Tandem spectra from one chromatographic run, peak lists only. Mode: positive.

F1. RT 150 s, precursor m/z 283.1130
picco 281.1406: 756; picco 268.1433: 717; picco 267.1708: 154; picco 265.2539: 653; picco 265.1373: 563; picco 265.0467: 333; picco 259.0258: 999; picco 249.0234: 653; picco 247.8734: 154; picco 246.0489: 640; picco 243.1314: 692; picco 242.1788: 704; picco 230.0554: 487; picco 197.1492: 653; picco 196.9874: 256; picco 167.0640: 602; picco 129.0514: 730; picco 125.0206: 563; picco 123.0832: 589; picco 86.0970: 666

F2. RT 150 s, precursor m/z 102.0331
picco 99.5332: 447; picco 97.0225: 401; picco 91.4231: 129; picco 88.5230: 575; picco 88.0197: 999

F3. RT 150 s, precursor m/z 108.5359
picco 98.5118: 999; picco 97.5157: 398; picco 89.5020: 474

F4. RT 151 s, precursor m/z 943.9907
picco 943.9930: 999; picco 942.4313: 341; picco 940.3815: 333; picco 879.6812: 357; picco 849.0328: 555; picco 787.0781: 341; picco 779.9720: 468; picco 779.5779: 404; picco 775.1713: 365; picco 720.5164: 428; picco 706.8939: 484; picco 705.6735: 428; picco 682.1454: 484; picco 627.1473: 333; picco 455.1912: 341; picco 423.1345: 389; picco 423.1018: 404; picco 392.1852: 333; picco 346.1796: 325; picco 343.1863: 420; picco 331.1516: 444; picco 305.1268: 436; picco 291.0845: 658; picco 290.7569: 420; picco 285.1301: 325; picco 231.0576: 325; picco 221.1152: 373; picco 173.0838: 579

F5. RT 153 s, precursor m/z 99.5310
picco 99.5332: 999; picco 90.5242: 419; picco 79.5170: 419

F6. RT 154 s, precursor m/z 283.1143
picco 281.1405: 530; picco 276.0855: 469; picco 267.1414: 774; picco 265.1386: 999; picco 261.0710: 489; picco 260.0858: 479; picco 259.0480: 693; picco 251.0823: 724; picco 243.0890: 102; picco 241.7673: 357; picco 239.0579: 377; picco 229.1185: 346; picco 219.1310: 234; picco 217.0349: 479; picco 216.0227: 489; picco 211.0263: 571; picco 188.9897: 408; picco 187.1223: 479; picco 181.0911: 693; picco 173.0993: 448; picco 166.0863: 652; picco 163.0922: 377; picco 145.0997: 621; picco 126.9842: 550; picco 125.0583: 530; picco 117.0646: 550; picco 93.0689: 530

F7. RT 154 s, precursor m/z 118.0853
picco 118.0846: 999; picco 102.0519: 254; picco 74.8972: 280

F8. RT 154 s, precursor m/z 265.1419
picco 249.1079: 643; picco 246.0768: 862; picco 237.9710: 890; picco 231.1511: 671; picco 231.0574: 862; picco 228.9079: 629; picco 204.1324: 616; picco 202.0529: 479; picco 201.0510: 465; picco 199.1191: 547; picco 193.0727: 698; picco 187.0815: 520; picco 184.2076: 712; picco 184.0269: 534; picco 182.0554: 616; picco 181.9106: 315; picco 176.0675: 958; picco 165.0759: 561; picco 162.1364: 999; picco 159.0077: 808; picco 144.0861: 616; picco 127.1433: 999; picco 125.0938: 452; picco 124.1130: 589; picco 97.0244: 917

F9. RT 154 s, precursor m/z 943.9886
picco 943.9943: 999; picco 870.7822: 210; picco 719.8331: 299; picco 695.2397: 194; picco 685.9771: 186; picco 649.2385: 178; picco 631.9703: 170; picco 609.8972: 190; picco 597.2477: 166; picco 580.1681: 162; picco 575.1035: 218; picco 511.5583: 210; picco 505.1398: 186; picco 497.2180: 178; picco 481.0169: 218; picco 467.1888: 206; picco 460.9391: 230; picco 435.1054: 198; picco 434.0611: 267; picco 431.1089: 243; picco 388.0346: 218; picco 334.0627: 263; picco 328.1879: 162; picco 324.9116: 186; picco 323.1259: 226; picco 309.1716: 243; picco 225.1039: 170; picco 193.0782: 186

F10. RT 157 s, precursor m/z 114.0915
picco 114.0949: 999; picco 97.5951: 138

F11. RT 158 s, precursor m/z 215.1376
picco 197.1233: 999; picco 190.9654: 288; picco 178.1099: 45; picco 174.0580: 431; picco 172.1272: 492; picco 157.0609: 310; picco 155.1057: 431; picco 154.1257: 469; picco 141.0503: 424; picco 137.1000: 522; picco 119.0866: 492; picco 95.0838: 363; picco 91.0527: 363

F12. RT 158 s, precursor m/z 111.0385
picco 108.0190: 999; picco 100.0555: 188; picco 99.0123: 811; picco 87.0042: 956

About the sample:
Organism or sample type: Homo sapiens
Instrument: maXis
Treatment: personal products resumed
Clinical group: healthy
Material: skin swab, Foot
Method: C18 positive ESI, maXis Q-TOF
Time: week 8.5
Dataset: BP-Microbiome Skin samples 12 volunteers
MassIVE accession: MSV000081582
